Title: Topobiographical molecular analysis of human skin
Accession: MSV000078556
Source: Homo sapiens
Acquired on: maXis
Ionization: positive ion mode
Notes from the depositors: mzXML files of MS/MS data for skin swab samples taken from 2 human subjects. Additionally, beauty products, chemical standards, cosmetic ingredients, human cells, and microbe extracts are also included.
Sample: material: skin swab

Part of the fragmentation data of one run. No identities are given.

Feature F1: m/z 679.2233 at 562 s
"367.137","31" "366.137","169" "365.135","1000" "338.106","109" "337.102","395" "283.259","32"

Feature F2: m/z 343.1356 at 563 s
"341.264","76" "327.078","34" "164.076","149" "163.074","1000" "105.032","374"

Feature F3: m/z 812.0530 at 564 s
"810.525","65" "810.115","1000" "809.689","195" "809.615","808" "809.512","73" "809.214","62" "808.689","393" "808.568","78" "803.792","62" "801.600","127"
"639.843","60" "559.380","68" "524.419","60" "365.136","125" "284.265","215" "283.260","605" "255.161","90" "245.152","68" "234.189","60" "231.241","70"
"231.190","142" "210.026","62" "201.107","62" "175.128","100" "173.152","228" "133.086","57" "117.090","110" "115.110","208"

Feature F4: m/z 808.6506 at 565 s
"806.628","149" "802.609","288" "801.097","135" "529.348","130" "525.339","120" "414.824","120" "365.134","192" "356.774","130" "355.927","125" "327.762","187"
"301.224","173" "299.242","135" "289.235","192" "285.264","168" "284.261","260" "283.260","1000" "270.240","135" "269.713","115" "243.172","125" "233.176","120"
"232.195","202" "231.197","168" "214.151","178" "185.128","120" "177.091","120" "173.152","404" "125.095","197" "115.108","279"

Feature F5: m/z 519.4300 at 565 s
"517.562","153" "379.295","266" "379.190","129" "367.935","169" "365.129","411" "351.034","161" "321.175","153" "320.858","161" "318.891","153" "289.140","161"
"281.247","169" "279.921","153" "265.159","153" "263.159","250" "240.144","161" "239.067","153" "219.140","129" "203.137","161" "183.207","169" "178.095","347"
"177.088","1000" "171.099","153" "163.071","185" "162.103","193" "145.064","177" "141.162","153" "105.032","314" "98.984","250"

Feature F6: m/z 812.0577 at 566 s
"810.305","83" "810.115","1000" "809.944","80" "809.690","293" "809.611","908" "808.688","550" "808.556","125" "655.345","73" "472.299","76" "439.361","83"
"371.232","141" "336.146","119" "298.742","73" "285.258","101" "284.263","180" "283.262","511" "279.084","110" "275.185","73" "233.171","113" "232.207","83"
"231.192","70" "205.128","86" "203.165","70" "175.135","70" "174.154","159" "173.155","144" "133.081","113" "117.092","144"

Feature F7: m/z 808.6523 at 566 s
"806.609","153" "805.567","148" "801.599","297" "795.546","114" "549.442","102" "449.352","106" "418.291","102" "365.136","203" "359.273","102" "347.272","110"
"308.260","186" "298.746","123" "284.265","140" "283.260","1000" "272.700","110" "269.719","267" "253.189","106" "245.149","106" "241.193","178" "233.172","174"
"231.194","407" "225.115","123" "214.157","148" "203.182","123" "185.136","127" "173.151","398" "115.111","144" "105.036","102"

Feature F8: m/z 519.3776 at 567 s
"517.372","168" "477.301","117" "379.298","279" "377.190","140" "365.130","212" "292.299","140" "263.158","430" "250.177","112" "240.140","190" "239.187","123"
"239.137","207" "230.939","123" "226.947","112" "216.916","123" "212.845","112" "193.066","145" "192.114","112" "178.093","396" "177.089","1000" "163.120","117"
"153.929","123" "151.112","117" "141.160","229" "123.046","112" "105.032","229" "103.019","134" "98.983","201" "94.073","128"

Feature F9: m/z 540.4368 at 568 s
"505.420","74" "493.392","58" "365.131","58" "337.097","58" "327.200","61" "301.269","58" "283.170","76" "239.159","69" "213.132","58" "212.135","137"
"211.132","1000" "195.139","109" "194.119","74" "193.122","312" "179.104","61" "176.108","58" "175.111","188" "151.112","56" "141.110","137" "133.099","102"
"129.053","66" "127.071","63" "125.062","61" "123.941","56" "119.042","63" "107.080","61" "101.056","56" "99.040","96"

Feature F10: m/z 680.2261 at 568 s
"367.140","32" "366.136","282" "365.134","1000" "339.108","33" "338.106","100" "337.102","364"

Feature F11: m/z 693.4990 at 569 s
"691.524","713" "691.009","310" "690.500","575" "690.020","287" "596.425","322" "456.197","322" "382.122","402" "381.105","621" "377.246","310" "366.133","368"
"365.232","287" "365.133","391" "353.070","414" "352.910","299" "351.078","287" "347.271","345" "313.158","299" "309.275","483" "295.189","276" "289.238","310"
"283.265","287" "269.731","437" "255.229","1000" "231.191","402" "214.161","310" "189.161","333" "174.147","299" "123.077","299"

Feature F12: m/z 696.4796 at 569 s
"694.838","85" "694.535","307" "694.412","89" "694.031","655" "693.876","102" "693.529","1000" "693.047","89" "692.827","99" "692.600","99" "685.529","113"
"685.014","147" "679.446","96" "532.416","85" "382.121","126" "369.260","140" "359.254","85" "357.195","85" "353.190","89" "334.726","119" "309.278","119"
"290.162","85" "283.259","130" "233.172","147" "215.069","92" "173.152","386" "141.109","102" "129.055","82" "117.090","218"

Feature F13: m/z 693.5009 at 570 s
"691.515","368" "690.995","143" "687.503","247" "686.520","159" "685.529","313" "685.017","384" "521.211","209" "476.721","148" "414.284","143" "407.302","148"
"381.107","440" "379.149","187" "365.135","368" "347.270","143" "309.277","478" "305.213","148" "297.266","148" "281.246","154" "255.229","313" "233.170","406"
"173.150","1000" "117.089","357" "115.109","264"

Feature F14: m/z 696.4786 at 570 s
"694.531","446" "694.028","969" "693.529","1000" "693.443","117" "692.521","110" "688.498","103" "686.027","72" "685.519","76" "685.020","95" "682.468","64"
"503.351","93" "395.241","95" "385.800","64" "381.100","69" "365.139","76" "310.278","81" "309.279","88" "283.277","62" "277.935","64" "269.724","64"
"255.229","105" "243.173","62" "231.196","186" "175.133","86" "173.151","181" "117.089","100" "115.109","277" "109.098","62"

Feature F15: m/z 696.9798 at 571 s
"695.184","61" "695.038","192" "694.861","53" "694.532","501" "694.187","58" "694.034","1000" "693.531","857" "687.494","57" "686.528","53" "686.007","86"
"685.517","66" "547.399","46" "381.107","43" "377.234","53" "377.184","54" "366.128","40" "353.078","50" "337.099","41" "309.277","65" "289.234","72"
"231.191","61" "214.153","57" "173.152","269" "117.090","133" "115.111","53"

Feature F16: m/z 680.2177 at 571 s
"677.572","31" "367.147","34" "366.138","249" "365.134","1000" "338.108","101" "337.103","519"

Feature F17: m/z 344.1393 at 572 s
"342.261","61" "328.092","86" "327.074","57" "309.213","47" "261.104","65" "228.099","93" "219.121","86" "193.155","72" "165.074","65" "164.077","251"
"163.073","1000" "123.939","79" "107.965","143" "106.083","68" "106.036","151" "105.032","617"

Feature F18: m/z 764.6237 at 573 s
"762.650","82" "762.563","136" "761.612","111" "760.888","100" "722.507","97" "670.446","100" "504.282","90" "491.392","97" "475.814","90" "441.798","93"
"410.287","82" "366.149","79" "323.289","158" "309.272","86" "301.224","100" "289.241","86" "284.263","319" "283.262","1000" "235.200","75" "232.192","75"
"194.126","75" "185.081","79" "161.054","93" "157.092","86" "154.094","90" "153.032","82" "129.087","86" "119.085","79"

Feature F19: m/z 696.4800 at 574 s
"694.532","535" "694.032","1000" "693.529","649" "693.021","39" "687.499","32" "686.020","59" "685.518","80" "685.014","105" "353.078","36" "338.109","31"
"337.102","32" "327.757","32" "301.214","37" "233.169","44" "231.191","42" "173.151","132" "117.089","45" "115.109","105"

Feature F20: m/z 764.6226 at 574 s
"762.640","79" "760.888","57" "747.628","57" "617.477","57" "485.276","59" "448.956","62" "401.125","64" "392.834","62" "380.414","54" "365.138","57"
"362.930","54" "359.269","64" "336.150","54" "311.291","72" "284.262","67" "283.262","1000" "279.200","64" "277.220","72" "221.131","62" "203.074","54"
"202.126","54" "185.144","74" "175.129","69" "161.122","62" "147.119","57" "133.113","69" "128.146","59" "99.041","74"

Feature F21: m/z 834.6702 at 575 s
"832.917","145" "832.695","319" "832.596","181" "832.337","174" "831.589","181" "762.583","174" "738.509","167" "699.484","188" "637.482","152" "356.073","167"
"353.298","188" "311.288","246" "310.277","391" "309.277","1000" "299.072","167" "265.081","145" "263.233","152" "239.156","167" "233.909","145" "225.177","145"
"223.103","145" "185.943","181" "151.115","145" "141.112","138" "133.084","145" "121.100","159" "109.100","152" "95.079","138"

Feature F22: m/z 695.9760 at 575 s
"694.032","803" "693.880","45" "693.763","58" "693.530","1000" "693.294","45" "692.596","44" "688.498","39" "688.003","45" "687.500","48" "686.527","37"
"686.019","34" "685.515","141" "685.014","122" "381.114","34" "369.254","38" "367.280","41" "365.131","69" "337.097","59" "311.216","57" "269.722","35"
"233.172","40" "231.193","60" "173.151","185" "117.090","153" "115.110","89"

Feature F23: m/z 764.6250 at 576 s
"762.652","82" "761.543","171" "760.668","103" "493.447","89" "483.298","82" "446.289","85" "379.101","85" "370.250","89" "366.134","89" "365.140","117"
"323.292","135" "307.258","82" "291.216","132" "285.272","89" "284.266","164" "283.262","1000" "241.196","92" "233.184","92" "225.270","117" "221.144","82"
"207.172","96" "199.147","89" "175.133","114" "173.149","82" "141.112","78" "137.139","103" "135.117","100" "112.083","82"

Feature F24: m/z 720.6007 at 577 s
"626.481","120" "588.895","120" "383.153","126" "381.105","574" "377.194","235" "374.301","120" "365.133","208" "350.263","137" "309.271","240" "307.260","213"
"285.268","180" "284.266","323" "283.262","1000" "281.240","208" "277.154","137" "252.901","126" "245.186","120" "245.147","142" "241.162","120" "214.146","126"
"212.059","115" "178.093","115" "172.131","137" "135.038","120" "129.057","120" "123.038","115" "117.091","126" "111.038","131"

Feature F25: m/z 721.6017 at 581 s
"719.620","115" "719.517","104" "718.572","104" "714.870","68" "714.051","74" "696.522","71" "684.620","98" "650.712","74" "626.516","71" "526.698","68"
"496.327","86" "423.320","74" "383.111","68" "381.103","186" "343.222","80" "337.100","86" "321.253","92" "294.687","71" "285.275","74" "284.264","275"
"283.262","1000" "223.091","80" "178.116","68" "177.086","160" "173.149","101" "149.062","68" "125.133","77" "115.109","142"

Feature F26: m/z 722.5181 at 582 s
"720.890","140" "720.637","561" "720.211","118" "719.878","109" "718.609","113" "641.464","104" "602.281","122" "445.307","104" "384.283","109" "383.111","140"
"382.106","362" "381.110","321" "379.146","199" "365.136","208" "353.280","131" "345.123","172" "342.257","104" "337.102","244" "309.245","104" "284.268","249"
"283.261","1000" "243.937","113" "232.207","104" "205.100","104" "173.154","285" "149.983","113" "115.076","149" "98.105","109"

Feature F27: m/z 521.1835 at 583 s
"519.456","474" "519.264","334" "518.304","807" "486.933","369" "481.295","298" "424.204","439" "399.184","421" "386.871","351" "379.293","1000" "377.195","895"
"365.133","351" "359.360","334" "351.899","369" "344.903","421" "343.207","369" "300.070","334" "282.943","334" "251.046","334" "197.015","386" "195.094","334"
"178.088","298" "177.088","807" "119.048","351"

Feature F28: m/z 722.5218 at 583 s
"720.630","1000" "720.555","181" "720.227","110" "719.891","121" "719.594","96" "719.548","85" "718.551","74" "715.535","74" "714.535","118" "714.041","145"
"685.536","71" "503.399","71" "405.254","82" "399.176","79" "396.266","74" "383.204","74" "382.114","121" "381.105","474" "365.130","85" "337.104","118"
"284.264","353" "283.260","756" "231.190","93" "175.130","82" "173.153","145" "117.091","118" "115.111","233"

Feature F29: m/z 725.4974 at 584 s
"723.555","532" "723.329","255" "723.050","1000" "722.550","793" "722.327","344" "721.860","73" "721.630","115" "721.529","132" "721.317","179" "704.837","98"
"692.974","73" "660.465","84" "473.375","78" "387.262","92" "382.107","92" "381.106","188" "356.786","109" "337.105","261" "327.955","70" "287.877","73"
"285.846","87" "283.261","118" "233.169","104" "233.113","73" "173.153","216" "117.089","115" "115.109","174" "107.965","134"

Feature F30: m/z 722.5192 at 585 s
"720.631","727" "720.195","146" "719.483","139" "717.532","146" "714.536","109" "714.034","210" "601.420","105" "502.391","97" "429.289","109" "399.167","124"
"382.110","187" "381.194","131" "381.113","273" "365.131","112" "337.101","120" "291.211","150" "284.262","255" "283.261","1000" "270.217","109" "269.714","195"
"233.169","142" "231.192","161" "174.139","116" "173.153","292" "134.118","97" "117.089","434" "115.111","299"

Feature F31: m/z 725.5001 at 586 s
"723.908","44" "723.855","56" "723.653","60" "723.555","487" "723.316","67" "723.051","741" "722.958","47" "722.640","51" "722.550","1000" "722.326","172"
"721.695","48" "721.638","49" "721.321","85" "716.510","43" "715.537","47" "714.536","82" "679.459","43" "381.110","110" "369.258","40" "365.136","41"
"338.105","45" "337.103","82" "313.197","48" "289.231","67" "284.265","44" "173.151","206" "117.090","38" "115.109","106"

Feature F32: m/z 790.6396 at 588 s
"788.665","107" "788.560","111" "722.480","95" "540.780","83" "528.899","83" "512.333","103" "475.303","79" "445.269","87" "431.351","95" "422.376","83"
"377.329","87" "346.204","79" "327.753","83" "312.287","99" "311.297","87" "310.278","130" "309.276","1000" "307.247","75" "291.217","75" "269.721","79"
"262.331","99" "249.184","87" "239.009","75" "233.177","115" "187.069","75" "183.110","87" "177.154","79" "115.107","95"

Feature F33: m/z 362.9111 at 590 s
"360.189","47" "352.757","36" "345.158","33" "344.152","102" "343.152","85" "277.922","33" "237.168","47" "226.949","101" "217.203","40" "193.011","38"
"192.942","33" "164.076","315" "163.074","1000" "161.799","42" "158.962","38" "151.093","38" "106.035","90" "105.032","291"

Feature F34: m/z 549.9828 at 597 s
"541.007","72" "539.497","157" "538.996","120" "538.499","879" "537.503","108" "536.995","75" "535.006","78" "530.479","72" "529.491","193" "527.492","211"
"526.990","1000" "526.021","72" "525.983","120" "518.113","81" "517.990","157" "509.474","72" "509.021","75" "508.969","120" "496.845","78" "477.350","72"
"365.141","75" "361.208","78" "337.101","75" "324.805","75" "234.959","78" "133.967","120" "116.960","123" "115.958","262"

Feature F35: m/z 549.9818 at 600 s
"545.961","161" "540.590","80" "540.502","150" "539.500","217" "538.999","315" "538.496","500" "537.502","119" "536.990","122" "529.498","196" "528.993","147"
"528.094","80" "527.491","206" "526.995","1000" "526.495","80" "525.988","108" "516.756","80" "516.698","91" "509.485","94" "505.014","80" "451.677","80"
"425.810","80" "425.236","77" "292.812","91" "259.953","94" "249.002","77" "197.023","77" "117.957","77" "95.943","91"

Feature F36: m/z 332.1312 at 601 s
"330.180","37" "322.058","36" "321.057","39" "318.816","36" "316.145","34" "303.184","32" "294.042","34" "291.127","41" "272.877","34" "253.888","37"
"245.024","48" "242.950","44" "234.019","36" "221.955","36" "216.024","32" "197.009","32" "188.885","53" "161.104","34" "158.969","36" "150.985","42"
"150.061","200" "149.058","1000" "134.957","42" "107.036","42" "106.033","68" "105.033","238"
